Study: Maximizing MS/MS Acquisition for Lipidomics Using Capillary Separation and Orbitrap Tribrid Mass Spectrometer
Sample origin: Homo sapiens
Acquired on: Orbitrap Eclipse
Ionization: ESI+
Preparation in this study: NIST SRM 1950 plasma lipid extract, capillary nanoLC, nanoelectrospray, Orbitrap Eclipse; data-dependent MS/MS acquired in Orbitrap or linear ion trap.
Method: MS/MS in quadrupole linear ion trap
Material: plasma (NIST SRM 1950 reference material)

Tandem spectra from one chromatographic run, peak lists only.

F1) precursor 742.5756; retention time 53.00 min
mz             Abundance [%]
-----------------------------
184.1171       100.0
603.5820       33.1
621.9370       22.8
539.7991       20.3
512.7061       12.5
497.8281       10.3
604.0670       9.2
540.2310       5.2
470.9390       4.7
299.2161       4.6
333.2650       4.3
121.1450       4.2
429.0751       4.0

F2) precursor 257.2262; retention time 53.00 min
mz             Abundance [%]
-----------------------------
229.2020       100.0
69.0910        88.6
71.0961        79.4
123.1180       78.1
183.0540       75.8
211.1621       72.3
95.0740        69.6
97.0300        58.4
215.0301       51.3
142.1740       50.3
239.1341       48.2
55.0120        47.5
85.0370        43.1
81.0070        41.4
109.0020       41.1
89.0280        38.9
83.1010        38.6
161.1961       35.4

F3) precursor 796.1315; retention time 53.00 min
mz             Abundance [%]
-----------------------------
683.7541       100.0
184.1020       71.5
308.2140       55.3
476.0191       50.7
650.9280       46.2
486.9990       45.4
359.0520       44.2
578.6100       42.9
102.9200       39.9
609.6030       36.5
528.9330       36.1
96.0750        35.7
397.8520       34.8
563.2130       33.5
555.8710       31.3
401.0351       30.9
439.8151       30.4
645.1340       27.5

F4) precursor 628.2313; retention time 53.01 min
mz             Abundance [%]
-----------------------------
223.1231       100.0
355.0041       92.3
371.1651       82.1
297.3231       70.1
226.9320       64.1
224.8630       62.9
240.1030       57.2
284.7631       48.1
221.0480       46.9
225.1680       46.7
372.8470       43.1
73.0480        42.9
222.0090       40.1
239.1231       36.9
395.7190       34.2
87.9930        33.8
168.9900       33.3
299.1510       29.7

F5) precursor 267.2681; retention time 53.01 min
mz             Abundance [%]
-----------------------------
57.0051        100.0
109.1050       40.5
94.9730        29.1
69.0370        25.4
99.0561        22.8
71.0520        22.5
102.0650       19.7
165.1200       19.7
83.0781        17.7
97.0571        17.4
149.0281       17.3
146.9800       16.1
121.0990       15.7
101.0660       14.6
111.0580       13.4
81.0610        11.6
203.0640       11.5
103.1421       11.5

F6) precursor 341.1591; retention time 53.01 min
mz             Abundance [%]
-----------------------------
99.0011        100.0
72.9430        94.4
91.0540        81.2
325.0131       30.9
54.9001        14.5
56.9650        14.4
81.0080        6.8
71.0030        6.7
97.0180        5.6
325.7061       4.8

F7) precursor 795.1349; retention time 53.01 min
mz             Abundance [%]
-----------------------------
552.0480       100.0
584.0710       40.3
467.7190       32.1
184.1510       27.5
482.6691       15.4
183.8030       15.4
583.7100       14.7
424.7660       8.9
557.0320       8.4
213.8921       8.2
429.2140       8.1
411.3260       7.3
440.9480       7.3
582.9250       7.1
509.9390       7.1
399.7660       7.0
524.8911       7.0
493.3850       6.8

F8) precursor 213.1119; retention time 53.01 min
mz             Abundance [%]
-----------------------------
69.0420        100.0
99.1230        70.5
126.0670       49.0
141.0460       44.3
55.0290        38.3
56.9351        33.1
185.1761       19.1
97.0601        16.3
157.0011       12.3
94.9350        12.1
171.0551       11.7
73.0521        11.5
83.0660        11.3
81.0120        11.0
111.0960       10.8
78.9321        8.3
143.0570       8.2
138.8780       8.1

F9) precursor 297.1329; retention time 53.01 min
mz             Abundance [%]
-----------------------------
227.0120       100.0
55.0100        57.6
225.0240       44.1
81.0840        33.3
72.9391        30.8
91.0950        27.0
226.0081       24.5
56.9650        21.2
282.9850       19.1
229.0011       16.1
69.0670        11.6
71.0540        8.5
93.1110        7.9
133.0190       7.4
83.0571        6.6
153.1671       5.5
279.2480       5.5
281.3360       5.1

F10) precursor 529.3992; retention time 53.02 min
mz             Abundance [%]
-----------------------------
102.1220       100.0
184.0090       33.5
103.0910       21.6
104.0981       18.5
511.3600       5.8

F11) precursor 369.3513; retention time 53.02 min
mz             Abundance [%]
-----------------------------
129.1100       100.0
111.0061       83.8
284.9800       53.9
101.0571       45.1
147.0820       42.8
357.7271       35.5
91.0960        35.1
72.9950        34.6
71.0660        24.3
355.1380       22.5
300.9450       19.0
56.9610        16.5
167.0271       13.3
149.0011       13.1
268.9350       9.4
299.0330       8.9
150.9560       6.5
54.9840        5.8

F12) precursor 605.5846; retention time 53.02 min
mz             Abundance [%]
-----------------------------
346.3550       100.0
299.2801       88.9
570.6151       64.4
95.0950        26.3
81.0570        17.9
109.0770       15.9
110.9740       14.4
83.0370        14.2
97.1331        11.8
123.1350       11.3
374.7531       9.4
265.1150       9.1
291.1880       8.6
264.2701       8.2
387.4670       7.8
563.4340       7.3
569.4951       6.7
84.9751        6.6

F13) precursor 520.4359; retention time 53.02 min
mz             Abundance [%]
-----------------------------
102.1131       100.0
184.1070       30.4
104.0950       10.0
502.3921       8.4
264.2101       4.2

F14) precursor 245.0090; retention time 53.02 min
mz             Abundance [%]
-----------------------------
54.9501        100.0
99.0210        91.1
118.9990       69.8
162.8590       67.5
160.9100       44.4
217.0210       44.2
55.9340        35.6
56.9230        32.1
145.0250       31.2
80.9850        29.3
227.1480       27.7
163.1961       24.9
147.0831       24.1
66.9100        22.4
189.0131       21.9
95.0900        19.2
202.1031       19.1
68.9590        18.2

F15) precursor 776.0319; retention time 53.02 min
mz             Abundance [%]
-----------------------------
102.1390       100.0
471.8650       98.9
88.0350        69.7
513.5731       64.2
514.0080       55.6
522.9401       52.4
555.9761       47.5
387.7521       44.5
567.0790       40.6
581.9120       36.5
555.0270       35.4
427.7230       35.0
718.8411       31.0
545.7270       29.0
410.6781       27.9
517.7150       26.7
543.0160       25.8
432.3500       25.6

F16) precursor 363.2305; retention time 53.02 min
mz             Abundance [%]
-----------------------------
149.0820       100.0
57.0110        52.4
250.7990       12.0
345.1330       7.8
59.9470        6.7
81.0370        6.7
88.9280        5.2
202.0230       4.9
121.0751       4.6
303.2570       4.6
97.1350        4.5
247.1261       4.3

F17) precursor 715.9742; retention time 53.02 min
mz             Abundance [%]
-----------------------------
511.8600       100.0
469.7621       98.2
385.8350       84.9
606.9880       69.0
494.7590       50.4
522.8801       50.2
564.9130       48.2
426.7151       44.4
515.7800       40.5
384.7060       39.8
357.8501       39.0
468.7360       38.8
441.9950       38.2
579.9861       37.4
427.9720       36.4
543.8260       36.0
400.7610       35.2
484.9700       32.0

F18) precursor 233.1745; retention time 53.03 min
mz             Abundance [%]
-----------------------------
56.9570        100.0
121.0771       69.1
177.0540       52.6
215.0940       50.1
58.9560        44.7
159.0130       42.2
94.9370        41.1
191.0270       38.2
205.0131       36.6
104.9941       32.9
217.9591       30.4
107.0060       28.6
149.1381       25.9
69.0040        25.6
81.0650        23.8
130.9871       23.4
93.0260        22.5
171.0311       22.1

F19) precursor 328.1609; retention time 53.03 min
mz             Abundance [%]
-----------------------------
239.0941       100.0
221.0260       63.0
225.0060       36.9
99.0200        14.8
226.9700       9.5
72.9321        7.9
57.0130        7.4
91.0340        7.1
154.0030       6.3
238.1130       4.2
244.0470       4.1

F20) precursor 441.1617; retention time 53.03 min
mz             Abundance [%]
-----------------------------
99.0110        100.0
352.0730       38.5
356.6870       21.2
101.9940       9.4
370.6990       4.9
88.0841        4.3

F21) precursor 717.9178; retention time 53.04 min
mz             Abundance [%]
-----------------------------
523.7810       100.0
512.9940       96.4
608.0190       68.9
495.8810       65.3
470.8460       60.1
580.8970       60.1
386.7501       59.2
565.7631       50.5
516.8370       44.6
442.7690       43.9
184.0980       43.8
539.0421       43.6
443.8320       39.3
401.7081       39.1
400.7400       37.5
524.1230       32.3
521.9291       31.5
484.8871       29.5

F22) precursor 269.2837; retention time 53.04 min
mz             Abundance [%]
-----------------------------
99.0441        100.0
54.9451        30.3
57.0111        9.3
83.0510        5.3
213.0421       4.4

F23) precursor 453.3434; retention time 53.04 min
mz             Abundance [%]
-----------------------------
435.4170       100.0
210.1910       23.3
209.1410       23.3
336.3140       17.3
435.0020       16.6
226.1331       12.3
231.0061       12.2
111.0170       11.0
369.1511       9.9
103.0361       8.9
88.0360        7.7
227.2001       7.1
335.3690       7.0
340.3551       6.7
228.8881       6.5
354.3331       6.2
119.1011       6.2
417.2210       5.9

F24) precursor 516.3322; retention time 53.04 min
mz             Abundance [%]
-----------------------------
102.1080       100.0
88.0450        39.1
89.0540        14.4
119.1371       10.6
355.0730       9.7
327.2491       8.4
85.0410        6.8
74.0721        6.5

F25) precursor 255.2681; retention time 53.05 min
mz             Abundance [%]
-----------------------------
56.9400        100.0
69.0291        88.8
83.0680        86.0
71.0390        50.3
95.0501        49.4
97.0100        48.0
54.9481        41.0
198.9831       37.9
135.0461       36.6
142.0320       27.4
125.0500       26.7
109.1421       26.2
185.1611       25.1
107.1160       24.5
81.0351        24.5
159.1121       24.1
213.1980       21.4
149.0560       21.1

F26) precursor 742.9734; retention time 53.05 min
mz             Abundance [%]
-----------------------------
537.8550       100.0
510.7930       54.5
619.7730       51.4
411.7010       38.1
183.9991       35.7
495.7060       34.4
620.0800       28.4
453.7800       25.4
426.9650       25.2
618.7330       21.2
425.7280       20.5
483.8251       18.2
577.9131       17.7
496.1060       17.2
411.2560       17.1
561.0031       15.2
640.0301       14.1
383.8580       13.1

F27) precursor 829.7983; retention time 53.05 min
mz             Abundance [%]
-----------------------------
570.6010       100.0
523.4410       39.5
184.0770       26.6
225.0991       7.4
646.8651       6.1
612.8610       5.8
523.8021       5.6
95.0361        5.5
146.8951       4.7
70.9951        4.6
811.7680       4.5

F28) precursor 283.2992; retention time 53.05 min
mz             Abundance [%]
-----------------------------
142.0211       100.0
88.0790        37.4
54.9240        10.3

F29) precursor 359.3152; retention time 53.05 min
mz             Abundance [%]
-----------------------------
99.0240        100.0
100.0460       46.9
270.0740       16.8
341.2800       11.7
97.0400        11.5
56.9190        11.2
54.9580        9.9
70.9560        8.1
94.9681        7.8
85.0610        7.3
109.1011       5.6
226.0950       5.5
269.0370       4.9
72.9231        4.8
81.0261        4.6
177.0920       4.5

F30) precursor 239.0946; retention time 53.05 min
mz             Abundance [%]
-----------------------------
222.1570       100.0
103.0511       33.0
73.9800        29.3
73.0110        25.5
102.1410       24.4
92.0670        23.2
184.1500       17.2
95.1140        16.1
83.0030        15.9
124.1181       14.5
93.0830        14.1
109.9441       13.7
158.0061       13.7
58.9160        13.2
81.0131        12.9
111.0740       12.9
98.9890        11.8
152.1101       11.6

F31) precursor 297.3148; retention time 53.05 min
mz             Abundance [%]
-----------------------------
227.0490       100.0
225.0551       27.2
72.9850        25.9
90.9881        23.2
54.9650        22.3
57.0420        21.6
83.0390        15.2
68.9830        14.7
283.1000       14.1
81.0820        13.7
226.1510       13.2
229.0110       12.8
70.9870        11.3
93.0250        8.5
97.1221        7.6
111.0620       7.3
85.0480        7.1
95.0000        6.8

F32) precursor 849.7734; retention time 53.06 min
mz             Abundance [%]
-----------------------------
576.5081       100.0
550.6201       57.1
549.5541       42.9
184.0280       35.5
575.6700       35.3
70.9510        29.1
95.1011        26.2
578.3770       25.2
313.2240       24.8
551.4430       24.3
577.7110       24.2
552.5630       24.2
666.5981       20.3
80.9960        17.9
737.6480       17.4
578.7090       16.8
102.0740       16.1
265.0810       14.2

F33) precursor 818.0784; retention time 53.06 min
mz             Abundance [%]
-----------------------------
184.0220       100.0
510.9651       47.9
384.6511       32.1
468.8280       25.1
564.0460       24.8
356.9151       22.7
426.8300       17.9
509.8140       16.8
185.0881       13.9
225.9400       13.6
425.9340       11.1
552.8140       10.8
428.8550       9.3
441.7670       9.1
620.0020       9.0
537.7340       8.7
606.6421       8.2
84.0720        8.0

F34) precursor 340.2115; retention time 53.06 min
mz             Abundance [%]
-----------------------------
56.9751        100.0
249.0721       53.1
165.1141       46.1
221.0800       39.7
100.0911       34.1
71.0520        32.3
83.1001        25.9
267.0770       23.4
85.0500        23.0
192.9041       22.5
97.0530        19.9
182.1490       19.8
149.1370       19.5
123.0950       19.0
58.9191        18.3
213.0921       17.4
175.0471       16.9
128.0900       15.8

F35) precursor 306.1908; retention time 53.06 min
mz             Abundance [%]
-----------------------------
99.0310        100.0
88.0840        65.6
72.9930        18.9
112.1251       14.7
278.0390       8.9
287.8410       8.6
263.9760       6.5
111.0220       5.7
201.0860       5.4
108.8591       5.3
138.1190       5.0
284.8841       5.0
135.0701       4.9
206.1881       4.8
134.0900       4.2
118.9111       4.1
160.8970       4.1
143.1760       4.0

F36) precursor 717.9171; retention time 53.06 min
mz             Abundance [%]
-----------------------------
88.1010        100.0
184.0110       55.9
525.7831       43.9
567.6130       24.8
497.9200       24.7
514.5350       22.1
553.7420       21.2
426.6850       16.8
606.9280       16.5
244.7310       15.5
428.7010       15.0
659.8730       15.0
578.5101       13.7
471.5250       13.2
500.9580       13.2
386.7970       12.9
526.9580       12.7
458.8170       11.9

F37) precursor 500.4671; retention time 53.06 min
mz             Abundance [%]
-----------------------------
73.9810        100.0
75.1090        33.8
88.0230        28.3
158.8690       24.4
483.2491       17.6
234.2861       15.6
385.2850       14.4
439.3490       11.9
379.0211       9.8
427.7570       9.4
371.1290       9.3
102.9420       9.3
399.2180       8.2
201.8140       7.2
385.8440       7.0
457.2790       7.0
83.9810        6.9
309.9730       6.6

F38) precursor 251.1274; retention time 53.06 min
mz             Abundance [%]
-----------------------------
58.9751        100.0
99.0040        25.2
148.9610       21.3
56.9770        15.3
95.0730        12.4
233.0791       10.2
119.9490       9.0
191.2040       5.7
153.1071       4.8
109.0130       4.7
162.9501       4.4

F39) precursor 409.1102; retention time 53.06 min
mz             Abundance [%]
-----------------------------
228.9590       100.0
270.9890       80.8
391.3241       9.5
246.9621       6.6
352.7250       4.9

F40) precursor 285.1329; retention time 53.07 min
mz             Abundance [%]
-----------------------------
268.9750       100.0
99.0201        92.1
88.0841        50.6
142.1360       50.3
143.1230       47.5
270.9270       47.3
56.9100        46.5
144.1680       40.2
55.0050        31.3
70.9700        29.7
62.9580        23.3
160.8651       21.5
109.0790       20.2
85.1110        19.5
89.0060        18.9
173.0550       18.3
83.0150        16.8
267.0840       15.4

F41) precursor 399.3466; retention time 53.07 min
mz             Abundance [%]
-----------------------------
88.0751        100.0
356.6650       49.8
373.0320       31.3
56.9021        24.2
249.1880       21.9
101.1290       21.8
267.2760       21.5
102.1330       15.4
129.0210       15.4
70.9501        14.9
277.2770       12.8
199.0990       12.1
110.9901       11.2
221.0180       10.7
83.1040        9.7
276.9310       9.1
295.0790       8.7
146.9190       7.0

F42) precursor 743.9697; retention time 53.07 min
mz             Abundance [%]
-----------------------------
538.8810       100.0
620.9180       96.1
511.8670       84.7
454.7331       67.1
469.8361       57.4
496.7420       41.7
412.8730       40.5
578.8940       33.7
384.8740       22.0
427.7510       19.9
525.7711       18.5
497.0700       18.0
399.8880       17.6
428.7161       17.1
512.3430       16.3
701.9561       16.2
468.6551       13.6
400.8651       10.9

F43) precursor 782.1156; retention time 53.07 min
mz             Abundance [%]
-----------------------------
184.0690       100.0
88.0971        29.4
553.0010       14.1
584.9860       10.3
510.8390       4.3

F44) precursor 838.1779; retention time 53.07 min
mz             Abundance [%]
-----------------------------
102.0910       100.0
553.0260       70.8
525.8690       20.4
510.8000       20.2
584.8181       14.0
426.7800       12.1
468.8740       11.8
483.8910       11.0
585.1590       10.3
524.7020       9.5
183.9620       8.5
522.3470       7.2
103.0331       6.5
671.4921       6.3
80.9640        5.8
635.0020       5.7
399.9691       5.7
559.3250       5.2

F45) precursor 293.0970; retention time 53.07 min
mz             Abundance [%]
-----------------------------
101.0490       100.0
123.0581       65.9
149.1710       20.5
56.9841        16.3
237.1490       9.1
275.1060       8.1
197.0450       8.0
70.9670        7.2
81.0291        6.2
69.0920        5.9
163.0571       5.8
181.2291       5.3
85.0841        5.1
193.0100       4.9
42.9370        4.8
278.8780       4.5
279.2010       4.4

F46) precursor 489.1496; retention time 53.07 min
mz             Abundance [%]
-----------------------------
411.0880       100.0
105.1260       82.2
123.0590       62.9
400.9860       55.5
419.1120       53.4
327.3000       46.9
149.0670       27.3
74.0580        26.2
418.7531       19.8
72.8911        18.1
429.3540       17.9
393.1140       16.3
130.8830       16.2
166.8270       16.2
332.8981       16.2
88.0120        16.2
227.0860       14.9
387.2331       14.7

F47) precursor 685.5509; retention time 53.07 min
mz             Abundance [%]
-----------------------------
570.4771       100.0
358.9710       45.7
570.8600       28.7
428.9810       20.3
354.9370       19.0
430.1690       18.9
360.0410       15.9
225.1050       15.5
649.5610       13.8
355.9221       12.7
286.0070       10.1
409.2141       9.7
227.1801       9.6
222.0811       8.6
220.9871       8.5
419.3650       8.3
475.9520       7.3
475.0150       7.2

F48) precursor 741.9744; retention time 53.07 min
mz             Abundance [%]
-----------------------------
184.0370       100.0
493.9330       48.8
617.7980       42.9
535.9720       35.4
409.7570       32.5
508.9390       22.9
684.5040       22.7
102.1070       20.9
186.1370       19.1
618.2661       16.9
548.9880       16.5
522.8030       16.2
576.0800       11.8
472.9221       11.6
467.0301       11.4
534.9270       10.6
492.6020       10.2
556.4980       9.8

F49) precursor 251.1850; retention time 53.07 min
mz             Abundance [%]
-----------------------------
235.1550       100.0
58.9280        73.8
56.9791        68.8
101.1321       41.8
60.0200        39.7
150.0330       38.9
234.0591       31.0
224.1480       27.6
88.0810        27.5
196.1100       25.0
210.1541       17.4
96.0341        14.8
191.9781       14.5
220.0980       14.2
219.0880       11.1
163.0280       11.0
108.9671       10.7
206.9580       10.4

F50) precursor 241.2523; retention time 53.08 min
mz             Abundance [%]
-----------------------------
102.1220       100.0
68.9500        76.7
223.0150       74.4
105.0991       71.5
56.9911        64.5
83.0711        57.5
185.0571       49.9
121.1410       43.9
157.0120       41.9
111.1260       38.1
93.0611        36.8
135.1420       35.1
95.0920        33.7
97.0770        33.2
85.0970        31.5
67.0160        27.0
124.9670       23.8
109.1021       23.4

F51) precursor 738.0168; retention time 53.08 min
mz             Abundance [%]
-----------------------------
553.9330       100.0
511.9110       57.3
384.7071       29.6
357.4030       25.5
385.8060       23.6
586.0020       20.7
427.8620       20.5
356.8310       20.5
526.8911       19.8
469.7291       18.4
503.5100       18.4
659.8640       18.1
470.1270       16.5
527.2601       15.9
372.9120       15.4
529.9061       15.0
184.0381       14.7
576.0290       14.5

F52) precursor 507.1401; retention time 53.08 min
mz             Abundance [%]
-----------------------------
123.0021       100.0
381.8100       97.9
411.9751       34.3
423.8390       33.3
353.7590       31.9
102.1010       23.4
124.0591       16.9
436.8800       16.4
466.2170       11.9
403.8350       11.7
88.0481        11.4
354.1260       11.3
89.0300        11.1
407.0681       10.1
421.7130       10.1
423.4150       7.9
322.1571       7.8
153.9190       7.8

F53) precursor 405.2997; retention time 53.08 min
mz             Abundance [%]
-----------------------------
226.9160       100.0
227.9690       96.7
224.0830       68.3
71.0970        65.0
241.0820       57.9
222.0480       54.7
148.9730       51.5
298.1090       49.6
226.1890       44.0
241.8991       44.0
362.9540       38.2
85.0930        36.8
222.8830       36.0
168.0030       35.7
225.0520       33.9
283.9871       29.9
296.0410       29.5
299.2620       29.4

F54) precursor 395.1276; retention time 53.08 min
mz             Abundance [%]
-----------------------------
225.1220       100.0
196.9891       81.5
120.9560       81.0
224.8080       37.6
301.0530       37.3
352.7760       34.4
95.0421        34.4
85.0691        29.9
221.1360       29.6
351.0531       28.9
104.9710       27.6
56.9781        27.6
98.8640        23.9
354.6830       19.8
88.0801        18.8
267.2420       16.9
155.1210       15.3
97.0471        14.3

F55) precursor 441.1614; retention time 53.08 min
mz             Abundance [%]
-----------------------------
371.7400       100.0
99.0640        81.5
357.7730       46.7
352.9900       44.0
58.9370        36.7
99.9590        33.3
357.3580       22.0
372.2070       17.7
60.0470        17.3
371.3090       16.3
400.0800       15.9
356.9410       15.1
406.7040       12.5
175.1360       11.7
181.0201       10.5
360.3810       9.7
142.1080       8.3
265.9671       8.2

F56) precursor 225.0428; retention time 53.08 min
mz             Abundance [%]
-----------------------------
54.9950        100.0
83.0650        52.1
73.0291        20.4

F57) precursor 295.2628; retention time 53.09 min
mz             Abundance [%]
-----------------------------
225.0220       100.0
91.0260        26.1
73.0061        22.5
227.0430       15.6
57.0170        5.7

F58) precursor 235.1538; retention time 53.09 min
mz             Abundance [%]
-----------------------------
56.9650        100.0
179.0410       94.3
123.0570       6.8
118.1280       6.0
175.0880       4.2
217.2510       4.2
147.0390       4.1
81.0490        4.1

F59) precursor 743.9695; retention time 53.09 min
mz             Abundance [%]
-----------------------------
539.9131       100.0
512.7930       73.1
621.6480       72.3
622.0001       69.6
455.8290       50.1
526.7560       36.3
498.0620       32.3
497.7490       30.2
511.8860       23.6
538.8151       23.1
470.9960       21.4
469.8401       20.1
427.7920       19.4
385.7691       17.9
400.8540       17.4
702.8541       17.2
620.8400       15.7
540.5920       14.9

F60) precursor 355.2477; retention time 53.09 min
mz             Abundance [%]
-----------------------------
284.9951       100.0
73.0350        71.4
91.0201        60.4
56.9010        12.8
249.1840       11.5
268.8410       9.1
269.2300       6.7
277.0950       6.2
151.1190       4.6
123.0510       4.6

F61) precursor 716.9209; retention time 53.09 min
mz             Abundance [%]
-----------------------------
427.7431       100.0
511.8550       89.5
606.8970       73.3
469.8971       62.5
523.0150       60.2
385.8170       58.2
544.0070       49.1
484.7660       45.8
579.9550       45.4
426.6631       35.6
401.7601       32.9
564.8090       31.6
494.7701       31.4
384.8610       27.9
357.7580       26.8
592.9630       26.2
442.7910       25.2
514.8450       23.1

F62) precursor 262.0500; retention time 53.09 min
mz             Abundance [%]
-----------------------------
177.9680       100.0
158.8810       68.7
99.1300        52.2
159.8190       37.3
220.0230       25.8
112.9921       25.2
243.9921       24.0
187.0021       18.1
180.1581       16.8
115.0920       15.9
163.9571       15.8
71.0301        15.3
147.8680       14.6
218.1910       14.6
131.9900       13.9
190.0120       12.1
135.0050       11.4
172.0620       11.0

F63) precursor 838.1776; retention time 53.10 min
mz             Abundance [%]
-----------------------------
102.1141       100.0
553.6880       18.9
554.0390       13.7
184.0210       9.3
497.9020       7.5
469.8181       7.4
200.9470       6.2
484.7490       5.9
384.9671       5.7
460.4090       5.7
565.5461       5.3
487.0750       5.0
490.9170       5.0
510.7030       5.0
585.8070       4.8
722.1091       4.8
511.9131       4.5
549.5610       4.4

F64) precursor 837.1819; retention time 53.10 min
mz             Abundance [%]
-----------------------------
102.1220       100.0
551.8821       57.9
583.8840       50.3
184.0601       36.2
777.3050       30.8
509.8921       28.9
651.9330       25.2
555.2080       24.0
524.3850       18.6
356.8720       17.9
467.7340       17.9
355.1670       16.4
698.9430       16.3
500.6590       15.7
165.0470       15.1
358.3541       14.8
705.3340       13.8
525.0780       13.7

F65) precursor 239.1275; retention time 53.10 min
mz             Abundance [%]
-----------------------------
221.0361       100.0
102.1301       79.2
91.0360        49.5
73.0010        28.0
56.9810        27.8
104.9511       26.6
89.0420        21.7
95.0850        12.9
81.0800        10.5
123.0510       8.8
109.0770       8.8
83.0340        6.5
137.0761       6.5
68.9210        6.4
133.1150       6.4
58.9760        6.3
70.9850        6.1
54.9380        6.0

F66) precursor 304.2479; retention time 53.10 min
mz             Abundance [%]
-----------------------------
68.9910        100.0
99.0310        43.9
113.0191       33.5
73.0270        12.6
101.1190       11.2
80.9940        10.9
54.9170        9.8
71.0180        9.8
224.9730       9.3
199.0740       8.5
150.9750       8.0
82.9730        6.8
244.0790       6.3
286.2961       5.8
139.9810       5.7
189.9600       5.2
241.0600       5.2
215.0930       5.1

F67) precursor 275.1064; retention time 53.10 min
mz             Abundance [%]
-----------------------------
105.0480       100.0
197.0840       34.4
123.1020       20.3
56.9280        19.3
121.1080       18.2
94.9571        17.6
257.2190       16.7
106.9400       16.1
109.0490       14.2
215.1181       13.8
163.0170       11.7
134.9540       11.6
160.9431       10.7
239.0310       10.4
89.0971        10.1
149.0550       10.1
201.1341       10.0
70.8870        8.2

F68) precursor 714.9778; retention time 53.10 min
mz             Abundance [%]
-----------------------------
577.9540       100.0
383.6731       89.6
425.7461       88.5
509.9920       81.1
467.8881       73.8
513.8641       63.4
604.9771       52.9
541.8701       50.9
520.8510       36.5
591.0370       33.6
482.6900       25.5
121.0610       24.9
697.2131       24.8
355.7510       24.0
397.7601       20.7
471.7440       20.2
440.3841       16.7
508.9230       16.6

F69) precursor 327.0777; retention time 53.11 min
mz             Abundance [%]
-----------------------------
239.0020       100.0
221.1160       87.6
224.7851       20.3
98.9740        18.7
225.0941       12.9
72.9801        8.1
102.0610       7.3
233.0621       5.8
88.0171        5.6
285.9820       5.6
91.0400        5.0

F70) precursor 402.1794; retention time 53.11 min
mz             Abundance [%]
-----------------------------
99.0420        100.0
226.0421       81.3
296.0540       80.9
225.0641       52.7
222.0770       48.9
100.0320       42.2
239.0570       39.5
240.1021       37.8
300.0861       33.9
221.1100       23.5
149.0090       20.9
314.0240       18.7
167.0560       18.3
298.9940       14.8
168.0580       13.2
227.0640       13.1
150.0130       13.1
171.0950       11.9

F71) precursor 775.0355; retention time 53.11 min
mz             Abundance [%]
-----------------------------
315.3800       100.0
509.9470       81.2
541.8850       44.1
383.8340       36.2
715.0190       30.6
467.7450       29.5
513.9960       26.6
425.8260       26.0
314.3120       25.4
578.0051       24.0
513.5891       20.1
370.9720       19.9
184.0951       19.3
482.8980       18.6
536.9161       17.9
525.9030       14.5
102.0650       14.0
440.8170       13.6

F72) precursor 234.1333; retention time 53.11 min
mz             Abundance [%]
-----------------------------
217.1880       100.0
173.0470       91.8
155.0020       88.4
111.0601       72.3
71.0070        15.1
199.0890       14.6
54.9301        14.1
83.0550        13.8
56.9750        13.1
128.8700       13.1
206.1301       11.4
177.8390       10.7
192.0920       9.2
159.8280       7.5
89.0390        7.4
174.1151       6.9
114.8931       6.3
150.0350       5.7

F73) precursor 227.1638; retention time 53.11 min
mz             Abundance [%]
-----------------------------
54.9281        100.0
83.0671        51.5
72.9631        19.4

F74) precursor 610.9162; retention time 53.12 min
mz             Abundance [%]
-----------------------------
356.0660       100.0
355.1090       79.9
298.8911       29.9
239.9190       20.5
510.8421       17.7
239.0550       16.1
285.0630       16.1
222.0771       13.8
542.8571       11.1
441.2000       10.3
419.7390       10.0
167.1290       9.9
73.0850        9.4
401.8430       8.5
468.8481       8.3
484.2480       8.3
337.2480       7.8
285.8421       7.5
